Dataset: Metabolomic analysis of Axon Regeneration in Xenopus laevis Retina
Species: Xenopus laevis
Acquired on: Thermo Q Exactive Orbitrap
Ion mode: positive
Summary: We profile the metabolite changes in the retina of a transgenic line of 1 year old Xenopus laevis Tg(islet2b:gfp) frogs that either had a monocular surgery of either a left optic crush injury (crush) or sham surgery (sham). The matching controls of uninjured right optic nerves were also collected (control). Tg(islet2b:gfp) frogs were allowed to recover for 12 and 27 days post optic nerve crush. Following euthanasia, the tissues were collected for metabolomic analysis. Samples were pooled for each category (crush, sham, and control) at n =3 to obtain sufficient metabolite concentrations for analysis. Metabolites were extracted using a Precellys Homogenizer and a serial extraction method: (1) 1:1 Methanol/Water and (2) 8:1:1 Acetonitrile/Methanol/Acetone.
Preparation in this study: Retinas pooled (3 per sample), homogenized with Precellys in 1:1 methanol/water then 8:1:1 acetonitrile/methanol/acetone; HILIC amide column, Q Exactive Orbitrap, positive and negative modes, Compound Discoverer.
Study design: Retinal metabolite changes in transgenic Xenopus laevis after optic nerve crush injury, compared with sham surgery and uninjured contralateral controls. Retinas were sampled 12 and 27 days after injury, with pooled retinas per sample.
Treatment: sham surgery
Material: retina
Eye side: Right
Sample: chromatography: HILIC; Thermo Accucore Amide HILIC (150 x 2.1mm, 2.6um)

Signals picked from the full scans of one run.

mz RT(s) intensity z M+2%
94.065 8 1.9e5 - -
160.133 8 1.9e5 - -
173.078 8 1.9e5 - -
478.292 8 1.9e5 - -
114.128 8 1.8e5 - -
708.487 8 1.8e5 1 -
277.104 8 1.8e5 - -
371.091 8 1.8e5 1 -
101.108 8 1.8e5 - -
233.078 8 1.7e5 - -
437.234 8 1.7e5 1 -
581.364 8 1.7e5 1 -
497.234 8 1.6e5 1 -
285.327 8 1.6e5 1 -
330.314 8 1.6e5 - -
195.122 8 1.6e5 - -
366.291 8 1.6e5 - -
132.003 8 1.6e5 - -
571.299 8 1.6e5 1 -
506.323 8 1.5e5 - -
472.362 8 1.5e5 - -
268.211 8 1.5e5 - -
254.283 8 1.5e5 - -
217.104 11 7.8e5 - -
280.096 11 5.3e5 1 -
196.205 14 2.0e5 - -
104.108 14 1.7e5 - -
338.148 14 1.6e5 - -
285.327 14 1.5e5 - -
393.208 21 1.0e6 - -
497.235 21 4.7e5 - -
350.186 21 2.6e5 - -
328.320 21 2.2e5 - -
369.427 21 2.0e5 - -
349.329 21 1.9e5 - -
573.296 21 1.8e5 - -
367.294 21 1.8e5 - -
634.299 21 1.7e5 - -
450.289 21 1.7e5 - -
765.374 21 1.5e5 - -
